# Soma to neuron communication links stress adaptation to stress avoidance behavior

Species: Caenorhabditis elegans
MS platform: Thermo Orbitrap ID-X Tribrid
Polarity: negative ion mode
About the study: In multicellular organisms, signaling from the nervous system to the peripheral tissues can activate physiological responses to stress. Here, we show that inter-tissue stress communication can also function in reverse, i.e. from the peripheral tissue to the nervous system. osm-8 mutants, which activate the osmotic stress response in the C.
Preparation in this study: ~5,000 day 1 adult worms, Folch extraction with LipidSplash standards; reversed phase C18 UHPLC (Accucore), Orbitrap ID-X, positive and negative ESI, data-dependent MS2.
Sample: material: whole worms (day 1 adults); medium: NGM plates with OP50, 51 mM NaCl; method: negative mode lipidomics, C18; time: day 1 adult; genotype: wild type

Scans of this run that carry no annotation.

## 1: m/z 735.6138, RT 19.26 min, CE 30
(100.9685 64%)
(125.8447 68%)
(126.1557 72%)
(646.6164 100%)

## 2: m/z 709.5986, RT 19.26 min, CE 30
(129.0143 12%)
(175.7944 11%)
(257.2245 12%)
(269.2476 15%)
(397.3717 28%)
(406.4054 17%)
(407.4087 23%)
(422.4007 13%)
(440.4125 20%)
(501.3604 13%)
(617.6067 11%)
(648.6301 14%)
(649.6316 100%)
(650.6416 77%)
(692.6824 13%)

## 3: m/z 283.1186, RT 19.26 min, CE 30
(282.2512 2%)
(283.1562 1%)
(283.1983 1%)
(283.2640 100%)

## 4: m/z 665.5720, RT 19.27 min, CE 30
(95.0103 85%)
(155.1854 100%)
(214.0372 80%)
(414.0284 88%)
(454.8803 83%)

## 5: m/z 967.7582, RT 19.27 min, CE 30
(100.9661 40%)
(281.2480 100%)

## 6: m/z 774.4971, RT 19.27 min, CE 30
(152.9954 27%)
(303.2328 83%)
(304.2362 32%)
(305.2483 100%)
(306.2521 39%)
(307.2595 7%)
(439.2273 7%)
(441.2403 6%)

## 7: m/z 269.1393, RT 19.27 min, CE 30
(105.8724 100%)

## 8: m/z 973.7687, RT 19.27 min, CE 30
(275.5526 96%)
(375.7628 100%)

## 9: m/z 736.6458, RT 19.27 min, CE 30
(81.0280 26%)
(84.8704 29%)
(646.6140 100%)

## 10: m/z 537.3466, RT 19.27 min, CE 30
(58.0422 25%)
(59.0139 96%)
(61.9886 34%)
(477.3260 100%)

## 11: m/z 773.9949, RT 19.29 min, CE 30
(152.9957 23%)
(303.2329 90%)
(304.2362 17%)
(305.2485 100%)
(306.2519 19%)
(439.2241 8%)
(441.2409 6%)

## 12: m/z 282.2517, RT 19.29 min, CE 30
(84.9729 6%)
(158.9598 7%)
(280.2117 7%)
(282.2517 100%)

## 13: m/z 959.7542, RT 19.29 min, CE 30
(120.6901 78%)
(121.8026 76%)
(239.3647 69%)
(506.8868 100%)
(770.4949 90%)

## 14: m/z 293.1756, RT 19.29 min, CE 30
(61.9885 28%)
(89.1221 20%)
(193.1596 100%)
(249.1869 63%)
(293.1777 84%)

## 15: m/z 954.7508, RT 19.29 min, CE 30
(227.2035 11%)
(241.2175 37%)
(242.2220 5%)
(253.2175 42%)
(255.2330 14%)
(267.2329 100%)
(268.2377 7%)
(281.2476 26%)
(499.6971 4%)
(954.7615 40%)

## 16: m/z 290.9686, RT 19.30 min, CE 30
(59.0140 18%)
(61.9883 100%)
(109.7362 6%)

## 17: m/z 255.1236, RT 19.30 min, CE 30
(173.0461 100%)

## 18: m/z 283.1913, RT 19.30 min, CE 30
(283.1982 1%)
(283.2642 100%)

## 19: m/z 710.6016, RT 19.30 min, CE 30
(363.3631 5%)
(406.4052 21%)
(422.3997 4%)
(602.6267 6%)
(618.6213 9%)
(650.6457 100%)
(651.6506 8%)

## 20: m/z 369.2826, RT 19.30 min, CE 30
(59.0139 25%)
(61.4102 17%)
(73.7004 16%)
(75.3562 16%)
(99.0089 23%)
(128.3535 17%)
(369.2861 100%)

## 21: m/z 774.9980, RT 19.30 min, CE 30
(142.0447 4%)
(152.9957 31%)
(303.1904 6%)
(303.2331 86%)
(304.2366 43%)
(305.2486 100%)
(306.2520 66%)
(307.2564 10%)
(439.2216 6%)
(442.2440 5%)
(715.5914 22%)

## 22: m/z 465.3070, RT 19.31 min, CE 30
(59.0138 100%)
(283.8178 6%)
(405.2875 44%)

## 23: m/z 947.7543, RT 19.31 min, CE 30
(255.2309 100%)
(293.7912 96%)
(345.2849 89%)
(620.2146 97%)

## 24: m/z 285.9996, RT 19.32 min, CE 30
(59.0138 100%)
(59.9933 14%)
(64.5330 12%)
(85.4430 13%)
(91.8051 12%)
(167.3950 12%)
(208.2760 15%)

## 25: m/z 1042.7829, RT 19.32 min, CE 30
(257.2286 18%)
(295.2657 43%)
(301.2175 100%)
(1042.7886 26%)

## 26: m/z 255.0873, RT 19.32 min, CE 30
(173.0460 100%)

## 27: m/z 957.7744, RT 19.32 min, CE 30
(112.0270 85%)
(375.9776 100%)
(527.9567 96%)
(923.2939 89%)

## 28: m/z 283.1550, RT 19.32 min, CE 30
(283.2641 100%)

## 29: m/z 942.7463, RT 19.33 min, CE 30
(118.4041 81%)
(120.9459 91%)
(206.0665 81%)
(287.2719 100%)

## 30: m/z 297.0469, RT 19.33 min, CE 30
(57.9050 86%)
(121.0300 97%)
(148.0357 86%)
(215.0924 100%)
